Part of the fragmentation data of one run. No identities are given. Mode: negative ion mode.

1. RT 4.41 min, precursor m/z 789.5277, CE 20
High (50-100%):
253.0990,283.2662,295.2430,295.2769,742.5423
Mid (10-50%):
110.9810,277.2030,277.2202,742.5026

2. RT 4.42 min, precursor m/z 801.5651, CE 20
High (50-100%):
255.2311,279.2328
Mid (10-50%):
256.2478,279.2838,280.2242,281.2482,742.5377,743.5198,744.5540
Low (0-10%):
168.0360,235.0836,242.0855,277.2066,277.2278,278.2431,278.3177,740.5350,744.7684

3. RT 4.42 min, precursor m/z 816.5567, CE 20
High (50-100%):
756.5546
Mid (10-50%):
269.2422,279.2333,757.5180,758.6851
Low (0-10%):
269.2639,270.2538,277.1988,277.2223,280.2363,281.2407,293.2469,743.5916,744.5734,756.7794,757.5590,768.5738,816.5537

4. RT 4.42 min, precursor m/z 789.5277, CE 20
High (50-100%):
277.2145,789.5251
Mid (10-50%):
255.2321,294.2523,295.2677,643.6735,715.4768

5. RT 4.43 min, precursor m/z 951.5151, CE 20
High (50-100%):
951.5157
Mid (10-50%):
540.1669,541.1643,554.1811,555.1873,556.1927,626.2065
Low (0-10%):
482.1579,542.1526,553.1774,557.1887,627.2077,628.2115,629.2099,905.5090,906.5126,907.5112,908.5300

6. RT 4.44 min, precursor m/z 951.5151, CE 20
High (50-100%):
951.5139
Mid (10-50%):
540.1664,554.1832,555.1895,556.1919
Low (0-10%):
541.1695,542.1638,551.1921,553.1753,557.1913,569.2027,626.2071,627.2090,628.2096,629.2192,905.5142,906.5069,907.5228

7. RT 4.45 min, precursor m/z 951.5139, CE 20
High (50-100%):
951.5153
Mid (10-50%):
540.1667,554.1791,555.1890,556.1891
Low (0-10%):
541.1683,542.1627,551.1954,553.1752,557.1921,568.1938,626.2024,627.2083,628.2123,629.2049,905.5079,906.5090,907.5148

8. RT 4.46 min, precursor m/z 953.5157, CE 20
High (50-100%):
951.5126,953.5168
Mid (10-50%):
540.1655,541.1691,542.1686,554.1818,555.1880,556.1909,557.1898,627.2041,628.2093,906.5146,907.5153
Low (0-10%):
553.1824,558.1925,626.2010,629.2132,905.5179

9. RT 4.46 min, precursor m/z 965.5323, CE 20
High (50-100%):
965.5227
Mid (10-50%):
540.1428,541.1724,555.1844,556.1812
Low (0-10%):
482.1652,483.1486,497.1831,553.1871,554.1813,554.7458,557.1877,568.1974,626.2010,626.3437,627.1934,628.2086,905.5062

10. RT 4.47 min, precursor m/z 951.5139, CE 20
High (50-100%):
951.5128
Mid (10-50%):
540.1649,554.1807,555.1876,556.1911,905.5109
Low (0-10%):
497.1888,541.1676,542.1714,551.1940,553.1764,557.1888,626.2036,627.2078,628.2098,629.2138,906.5089,907.5154

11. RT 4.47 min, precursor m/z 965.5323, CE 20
High (50-100%):
965.5278
Mid (10-50%):
540.1744,541.1642,554.1827,555.1914,556.1972,892.4790,905.5614,906.5101
Low (0-10%):
497.1920,542.1869,551.1777,553.1871,558.2229,594.1915,626.1985,627.2125,628.2155

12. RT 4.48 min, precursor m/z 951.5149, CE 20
High (50-100%):
951.5132
Mid (10-50%):
540.1686,554.1819,555.1886,556.1920,905.5089
Low (0-10%):
541.1702,542.1680,550.1884,551.1999,553.1735,557.1925,626.2037,627.2074,628.2117,629.2209,906.5103,907.5162

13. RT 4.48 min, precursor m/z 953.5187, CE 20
High (50-100%):
951.5148,953.5160
Mid (10-50%):
540.1667,541.1716,542.1629,554.1799,555.1877,556.1909,557.1909,627.2064,628.2092,906.5137
Low (0-10%):
558.1914,626.2026,629.2109,905.5071,907.5085,908.5247

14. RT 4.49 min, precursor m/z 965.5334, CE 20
High (50-100%):
965.5295
Mid (10-50%):
540.1702,555.1898,556.1888,905.5087
Low (0-10%):
497.1806,509.2032,541.1681,542.1851,554.1667,554.2025,557.1921,626.1801,626.2169,627.1823,627.2097,628.1904,907.5197

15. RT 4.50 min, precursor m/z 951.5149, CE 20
High (50-100%):
951.5148
Mid (10-50%):
540.1662,554.1799,555.1892,556.1927
Low (0-10%):
541.1670,542.1675,551.1933,553.1738,557.1921,626.2049,627.2100,628.2124,629.2175,905.5074,906.5100,907.5134,908.5311

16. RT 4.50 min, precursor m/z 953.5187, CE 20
High (50-100%):
951.5148,953.5170
Mid (10-50%):
540.1656,541.1699,542.1675,554.1805,555.1885,556.1879,557.1905,627.2100,628.2090,906.5110
Low (0-10%):
553.1748,626.2059,629.2074,905.5073,907.5121,908.5215

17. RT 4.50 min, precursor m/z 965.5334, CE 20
High (50-100%):
965.5300
Mid (10-50%):
540.1638,541.1741,555.1873,556.1979
Low (0-10%):
539.1847,542.1299,551.2122,554.1702,555.3501,557.2026,569.2073,597.1918,626.0362,626.2296,627.2162,906.5134,909.5439

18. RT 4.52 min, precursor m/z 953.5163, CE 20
High (50-100%):
951.5137,953.5172
Mid (10-50%):
540.1651,541.1672,542.1669,554.1792,555.1851,556.1898,557.1925,627.2040,906.5053
Low (0-10%):
553.1730,558.1878,626.2062,628.2097,629.2127,905.5078,907.5148

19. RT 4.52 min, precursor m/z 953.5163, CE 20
High (50-100%):
951.5147,953.5173
Mid (10-50%):
540.1635,541.1656,554.1830,555.1865,556.1901,557.1927,627.2099,628.2067,906.5145,907.5189
Low (0-10%):
542.1705,553.1753,558.1933,626.2046,629.2172,905.5042

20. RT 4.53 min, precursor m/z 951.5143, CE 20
High (50-100%):
951.5131
Mid (10-50%):
540.1627,554.1799,555.1887,556.1930
Low (0-10%):
541.1682,542.1656,551.1860,553.1811,557.1971,626.2042,627.1958,627.2238,628.1953,628.2354,905.5045,906.5059,907.5097

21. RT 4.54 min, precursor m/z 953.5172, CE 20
High (50-100%):
951.5157,953.5147
Mid (10-50%):
540.1674,541.1669,542.1600,554.1766,555.1884,556.1920,557.1941,627.2036,906.5070
Low (0-10%):
558.1932,626.2064,628.2028,629.2020,905.5128,907.5146,908.5041

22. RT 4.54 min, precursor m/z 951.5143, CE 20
High (50-100%):
951.5124
Mid (10-50%):
540.1677,554.1786,555.1890,556.1940,626.2051,905.5107
Low (0-10%):
541.1695,542.1614,551.1925,555.2888,557.1865,627.2091,628.2163,829.5255,906.5100,907.5052,907.5621

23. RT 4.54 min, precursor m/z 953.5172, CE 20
High (50-100%):
953.5193
Mid (10-50%):
540.1698,541.1704,554.1825,555.1874,556.1906,557.1841,627.2078,628.2161,951.5176
Low (0-10%):
542.1739,551.1944,553.1624,626.1957,629.2224,905.5096,906.5184,907.5272

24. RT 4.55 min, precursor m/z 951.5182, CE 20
High (50-100%):
951.5153
Mid (10-50%):
540.1663,554.1872,555.1912,556.1964,626.2110
Low (0-10%):
307.0362,540.2065,541.1768,553.1680,557.1878,569.1952,627.2117,628.1838,628.2358,704.7592,905.5084,906.5048

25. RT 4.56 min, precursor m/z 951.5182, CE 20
High (50-100%):
951.5154
Mid (10-50%):
540.1635,554.1732,555.1835,556.1942,626.2029,905.5176
Low (0-10%):
508.6110,525.1244,552.1937,553.1863,557.1956,627.2027,628.1998,628.2307,905.2301,906.5054,907.5203

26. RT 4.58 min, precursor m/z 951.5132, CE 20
High (50-100%):
951.5149
Mid (10-50%):
540.1530,555.1926,556.1865,559.4620,596.1891,906.4993
Low (0-10%):
541.1470,541.1720,542.1684,554.1860,557.1955,583.1575,905.4869,905.5349,907.5395,907.5849,934.9547

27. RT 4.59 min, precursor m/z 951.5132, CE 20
High (50-100%):
951.5211
Mid (10-50%):
540.1632,554.1749,555.1979,556.1904,906.5184
Low (0-10%):
261.8904,405.9373,524.1968,540.2008,541.1735,542.1625,557.1998,582.1990,626.2057,627.2151,907.5475,908.4964

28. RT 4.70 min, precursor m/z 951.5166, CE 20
High (50-100%):
951.5142
Mid (10-50%):
540.1692,554.1840,555.1893,556.1970
Low (0-10%):
541.1733,541.2839,542.1626,557.1797,557.2078,626.2059,627.1862,627.2279,777.8362,905.5159,906.5195,907.4998,920.3994

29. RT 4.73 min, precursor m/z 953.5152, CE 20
High (50-100%):
953.5162
Mid (10-50%):
540.1702,541.1648,554.1786,555.1887,556.1921,557.1948,628.2082,906.5187,951.5154
Low (0-10%):
542.1675,558.1932,626.2066,627.2006,629.2137,905.5192,907.5151,908.5114

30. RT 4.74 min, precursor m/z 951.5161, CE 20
High (50-100%):
951.5104
Mid (10-50%):
540.1700,554.1824,555.1887,556.1939,905.4990
Low (0-10%):
541.1731,542.1701,553.1844,557.1949,569.2025,626.1985,627.2090,628.2090,906.5107,906.5685,907.4905,907.5422

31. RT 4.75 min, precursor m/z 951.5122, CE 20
High (50-100%):
951.5125
Mid (10-50%):
540.1614,554.1854,555.1917,556.1931
Low (0-10%):
541.1678,542.1718,553.1716,555.3336,557.1978,569.2103,626.2029,627.2106,628.2037,628.2340,905.4996,906.5034,907.5164

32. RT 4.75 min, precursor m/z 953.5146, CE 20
High (50-100%):
953.5193
Mid (10-50%):
540.1667,541.1678,554.1842,555.1842,556.1919,557.1841,627.2040,906.5117,907.5138,951.5116
Low (0-10%):
542.1652,558.1937,626.1989,628.2188,629.2165,905.4979,908.5186

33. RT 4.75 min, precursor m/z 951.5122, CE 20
High (50-100%):
951.5099
Mid (10-50%):
540.1662,554.1797,555.1862,556.1907
Low (0-10%):
541.1686,542.1431,542.1768,557.1982,567.1747,569.2031,601.2687,626.2078,627.2045,628.2068,905.5117,906.5103,907.5111

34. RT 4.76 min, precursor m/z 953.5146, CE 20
High (50-100%):
555.1886,951.5089,953.5153
Mid (10-50%):
540.1668,541.1678,542.1641,554.1799,556.1917,557.1929,627.2040,628.2109,906.5117
Low (0-10%):
554.3234,558.2012,626.1969,629.2053,907.5023,908.5143

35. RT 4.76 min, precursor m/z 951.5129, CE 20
High (50-100%):
951.5154
Mid (10-50%):
540.1669,554.1792,555.1903,556.1896,627.2115,906.5108
Low (0-10%):
541.1761,542.1672,553.1779,557.1895,558.1871,568.1923,569.2027,626.2018,628.2268,905.5063,907.5165

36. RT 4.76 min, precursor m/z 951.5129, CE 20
High (50-100%):
951.5149
Mid (10-50%):
540.1705,554.1790,555.1917,556.1887,626.2008,905.4967
Low (0-10%):
541.1765,542.1735,557.1926,569.1990,627.2062,628.1976,638.1243,906.4999,906.5623,907.4553,907.5257

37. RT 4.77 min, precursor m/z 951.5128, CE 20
High (50-100%):
555.1915,951.5135
Mid (10-50%):
540.1667,554.1868,556.1870,626.2064
Low (0-10%):
443.0836,497.1874,498.2138,541.1699,542.1732,557.1841,568.1873,627.2128,628.2165,905.5211,906.5132,907.5201

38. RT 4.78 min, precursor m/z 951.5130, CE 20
High (50-100%):
951.5162
Mid (10-50%):
540.1588,554.1713,555.1895,556.1874,627.1998
Low (0-10%):
541.1705,542.1803,553.1695,554.2036,557.1701,557.2038,569.2140,582.3768,626.1957,628.2207,905.5001,906.5164

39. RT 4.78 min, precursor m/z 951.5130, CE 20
High (50-100%):
951.5134
Mid (10-50%):
540.1705,555.1897,556.1890
Low (0-10%):
482.1743,497.1863,529.2589,541.1633,542.1617,554.1749,556.2335,556.3824,557.1942,626.2106,627.2092,628.2278,905.5089,906.5077

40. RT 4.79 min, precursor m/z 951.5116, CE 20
High (50-100%):
951.5146
Mid (10-50%):
540.1692,555.1895,556.1931,557.1904
Low (0-10%):
541.1678,552.1868,553.1682,554.1689,554.1948,626.2148,627.1993,628.2156,890.5123,905.5142,906.5461,907.5128,945.6606

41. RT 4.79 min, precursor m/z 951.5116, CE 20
High (50-100%):
951.5128
Mid (10-50%):
540.1645,554.2066,555.1898,556.1996
Low (0-10%):
497.1743,541.1634,542.1683,557.1907,569.2180,626.1637,626.2015,627.2068,628.2120,905.5175,906.5072,906.5721,907.5325

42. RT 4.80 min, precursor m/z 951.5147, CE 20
High (50-100%):
951.5075
Mid (10-50%):
540.1647,555.1975,556.1956
Low (0-10%):
541.1779,542.1630,553.1565,553.1957,554.1872,555.3022,557.1739,569.1899,596.1831,626.2147,628.2118,905.5225,906.5114,906.5584

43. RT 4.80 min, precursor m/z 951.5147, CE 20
High (50-100%):
555.1852,951.5086
Mid (10-50%):
540.1633,556.1822,905.5143
Low (0-10%):
530.9885,539.1389,541.1501,550.1803,553.1810,554.1747,556.2118,613.1862,626.1956,627.2203,628.2340,906.5201,907.5247

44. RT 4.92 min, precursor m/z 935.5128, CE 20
High (50-100%):
935.5087
Mid (10-50%):
527.1901,541.2126,612.2340
Low (0-10%):
252.2335,510.1924,510.3055,526.1740,540.1986,542.2136,543.2100,543.2685,553.2302,563.2151,614.2292,694.1758,890.5052,892.5278

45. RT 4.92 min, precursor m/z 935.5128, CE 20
High (50-100%):
935.5267
Mid (10-50%):
541.2053
Low (0-10%):
522.2030,526.1810,527.1539,527.1866,528.1863,540.2020,542.2073,543.2091,612.2225,613.2277,614.2523,615.2404,889.4941,889.5474,890.4731,933.4957

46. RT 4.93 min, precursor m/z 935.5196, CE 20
High (50-100%):
935.5193
Mid (10-50%):
528.2025,541.2036,542.2220,890.5211
Low (0-10%):
429.2618,526.1932,527.1860,539.1793,540.1981,543.2156,596.2313,597.2343,612.2199,613.2216,889.5190,892.4926,893.5283

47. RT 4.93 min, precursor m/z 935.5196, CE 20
High (50-100%):
935.5091
Mid (10-50%):
526.1805,540.2064,541.2111,891.5086,907.3458
Low (0-10%):
324.7082,386.7797,467.2154,527.1830,542.2102,543.2124,563.2005,613.2127,613.2498,889.5643,890.5385,931.2717

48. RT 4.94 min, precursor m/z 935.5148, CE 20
High (50-100%):
935.5244
Mid (10-50%):
526.1953,541.2088,542.2158
Low (0-10%):
101.0207,434.1818,508.2159,527.1966,528.2054,540.1785,543.2025,583.2003,591.2863,612.2209,613.2217,614.2557,889.5060,890.4830

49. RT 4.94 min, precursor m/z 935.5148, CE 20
High (50-100%):
935.5146
Mid (10-50%):
526.1883,538.4183,541.2118,542.2213,612.2279,613.2220,890.5198
Low (0-10%):
527.1819,528.1785,536.2129,543.2170,563.1807,614.2499,638.3184,889.5126,891.5334,933.5515

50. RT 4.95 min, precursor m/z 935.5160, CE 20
High (50-100%):
935.5129
Mid (10-50%):
341.0814,541.2065,542.2090
Low (0-10%):
104.1403,526.2061,527.1805,527.2096,543.2176,543.3304,567.2213,596.2349,612.2221,614.2516,891.3382,891.5070,915.5987,927.4551

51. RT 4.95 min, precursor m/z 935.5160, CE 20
High (50-100%):
935.5137
Mid (10-50%):
526.2028,540.1875,541.1993,542.1912
Low (0-10%):
466.1722,468.2122,525.1846,527.1921,543.2137,595.2284,612.2311,614.1957,711.6890,847.4844,889.7045,890.5374,891.5146

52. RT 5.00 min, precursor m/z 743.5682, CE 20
High (50-100%):
281.2438
Mid (10-50%):
116.8950,253.2228,255.2193,255.2422,279.2256,280.2316,282.2578,283.2684,374.2848,413.2081,458.2688,480.3107

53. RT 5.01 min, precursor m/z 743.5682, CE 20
High (50-100%):
281.2457
Mid (10-50%):
255.2340,256.2417,279.2371,282.2682,283.2661,480.3226
Low (0-10%):
280.2301,281.2820,300.2562,309.2987,481.2951,481.4684

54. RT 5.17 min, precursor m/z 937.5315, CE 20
High (50-100%):
937.5375
Mid (10-50%):
541.2130,542.2202
Low (0-10%):
483.1969,517.9229,526.1879,528.1985,537.2041,540.2047,543.2160,554.2032,612.2336,613.2327,614.2335,891.5302,892.5167,893.5278,895.9624

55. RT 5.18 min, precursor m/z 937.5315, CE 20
High (50-100%):
937.5372
Mid (10-50%):
526.1899,541.2108,542.2165
Low (0-10%):
527.1827,528.1890,536.2179,537.2023,539.1983,540.2097,543.2045,612.2275,613.2271,614.2411,795.4024,891.5295,892.5358,893.5467

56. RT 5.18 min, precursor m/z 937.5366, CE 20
High (50-100%):
937.5379
Mid (10-50%):
526.1880,541.2117,542.2151
Low (0-10%):
483.1762,527.2004,528.1950,537.2157,539.1962,540.2030,543.2119,612.2239,613.2365,614.2354,615.2396,891.5309,892.5394,893.5254

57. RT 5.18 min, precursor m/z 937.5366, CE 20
High (50-100%):
937.5378
Mid (10-50%):
526.1880,541.2098,542.2133
Low (0-10%):
483.1938,527.1989,528.1940,537.2189,539.2022,540.2047,543.2134,582.2141,612.2250,613.2335,614.2386,891.5344,892.5399,893.5281

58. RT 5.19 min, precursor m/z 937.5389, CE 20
High (50-100%):
937.5396
Mid (10-50%):
526.1893,541.2128,542.2133
Low (0-10%):
527.1924,528.1958,536.2076,537.2126,539.2039,540.2064,543.2132,612.2286,613.2277,614.2267,614.2574,891.5341,892.5348,893.5351

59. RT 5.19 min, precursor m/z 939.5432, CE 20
High (50-100%):
939.5424
Mid (10-50%):
526.1894,527.1888,541.2104,542.2153,543.2105,937.5380
Low (0-10%):
528.1866,540.2056,544.2153,612.2283,613.2331,614.2272,615.2343,891.5324,892.5376,893.5325,894.5383

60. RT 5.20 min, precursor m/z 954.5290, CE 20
High (50-100%):
954.5405
Mid (10-50%):
528.2028,542.2240,543.1970,952.5515
Low (0-10%):
172.1376,434.9277,442.1672,485.2082,527.1984,556.1992,564.2094,614.2161,615.2466,867.8670,892.5305,894.5375,895.5591

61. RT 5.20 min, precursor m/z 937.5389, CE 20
High (50-100%):
937.5384
Mid (10-50%):
526.1878,541.2111,542.2145
Low (0-10%):
483.2063,527.1915,528.1909,536.2042,537.2142,539.2006,540.2070,543.2153,612.2269,613.2291,614.2335,891.5342,892.5340,893.5368

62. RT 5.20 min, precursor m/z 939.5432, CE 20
High (50-100%):
939.5424
Mid (10-50%):
526.1888,527.1890,541.2108,542.2123,543.2125,892.5374,937.5384
Low (0-10%):
528.1937,540.2040,544.2112,612.2272,613.2285,614.2330,615.2394,891.5368,893.5342,894.5360

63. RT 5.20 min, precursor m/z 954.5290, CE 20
High (50-100%):
954.5370
Mid (10-50%):
527.2021,542.2041,543.2249,952.5534
Low (0-10%):
470.1931,526.1959,528.1886,541.1829,541.2209,542.2452,557.2642,558.2390,615.2352,892.5792,893.5227,893.6772,952.1852

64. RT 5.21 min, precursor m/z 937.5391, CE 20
High (50-100%):
937.5400
Mid (10-50%):
526.1907,541.2121,542.2156
Low (0-10%):
483.2078,527.1924,528.1888,536.2119,539.1977,540.2066,543.2165,612.2274,613.2311,614.2404,615.2403,891.5374,892.5397,893.5409

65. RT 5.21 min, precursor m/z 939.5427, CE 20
High (50-100%):
939.5426
Mid (10-50%):
526.1877,527.1937,541.2109,542.2153,543.2138,892.5337,937.5396
Low (0-10%):
528.1918,540.2038,544.2192,612.2250,613.2318,614.2341,615.2338,891.5267,893.5361,894.5492

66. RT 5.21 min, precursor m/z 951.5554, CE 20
High (50-100%):
951.5595
Mid (10-50%):
526.1900,541.2089
Low (0-10%):
468.1837,483.2024,483.2197,527.2057,528.1920,540.2025,542.2062,542.2353,543.2126,612.0419,612.2769,613.2014,614.2133,891.5431,892.5491

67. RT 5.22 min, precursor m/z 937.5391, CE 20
High (50-100%):
937.5381
Mid (10-50%):
526.1880,541.2111,542.2156
Low (0-10%):
509.1810,527.1919,528.1927,537.2169,539.1968,540.2042,543.2142,612.2268,613.2356,614.2320,615.2381,891.5325,892.5350,893.5381

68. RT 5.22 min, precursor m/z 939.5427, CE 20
High (50-100%):
939.5418
Mid (10-50%):
526.1890,527.1896,541.2111,542.2149,543.2138,892.5317,937.5363
Low (0-10%):
528.1855,540.2044,544.2131,612.2256,613.2338,614.2324,615.2408,891.5336,893.5362,894.5379

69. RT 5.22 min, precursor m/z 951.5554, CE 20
High (50-100%):
951.5580
Mid (10-50%):
526.1898,541.2097,542.2114
Low (0-10%):
468.1841,483.2139,527.1835,539.1821,540.2095,542.5179,543.2207,595.2173,612.2273,613.2310,891.5214,892.5358,893.5372,936.3695

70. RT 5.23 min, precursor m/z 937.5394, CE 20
High (50-100%):
937.5395
Mid (10-50%):
526.1889,541.2125,542.2150
Low (0-10%):
483.1985,527.1909,528.1895,537.2192,539.1982,540.2042,543.2155,563.1957,612.2264,613.2335,614.2352,891.5350,892.5347,893.5371

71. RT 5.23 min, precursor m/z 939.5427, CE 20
High (50-100%):
937.5369,939.5427
Mid (10-50%):
526.1871,527.1931,541.2114,542.2129,543.2140,892.5349
Low (0-10%):
528.1923,540.2045,544.2171,612.2266,613.2328,614.2346,615.2390,891.5366,893.5375,894.5410

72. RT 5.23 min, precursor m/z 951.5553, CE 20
High (50-100%):
951.5574
Mid (10-50%):
526.1903,540.2061,541.2117,542.2103
Low (0-10%):
406.2304,527.1833,537.2102,538.2285,539.2147,543.1971,563.1973,612.2284,612.3375,613.2258,891.4960,891.5455,892.5283

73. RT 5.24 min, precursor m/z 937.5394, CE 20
High (50-100%):
937.5404
Mid (10-50%):
526.1888,541.2113,542.2155
Low (0-10%):
483.2106,527.1923,528.1901,537.2172,539.2019,540.2066,543.2153,595.2280,612.2272,613.2305,614.2344,891.5337,892.5369,893.5405

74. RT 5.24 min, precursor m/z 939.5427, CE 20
High (50-100%):
939.5427
Mid (10-50%):
526.1888,527.1929,541.2129,542.2151,543.2109,892.5416,937.5402
Low (0-10%):
528.1898,540.2057,544.2156,612.2253,613.2297,614.2358,615.2386,891.5345,893.5316,894.5439

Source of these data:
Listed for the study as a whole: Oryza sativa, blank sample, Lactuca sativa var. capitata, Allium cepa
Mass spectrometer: Waters Xevo G2 Q-Tof
Sample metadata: tissue: leaf, stem; growth med: soil (promix and vermiculite); organism: Ricinus communis
Data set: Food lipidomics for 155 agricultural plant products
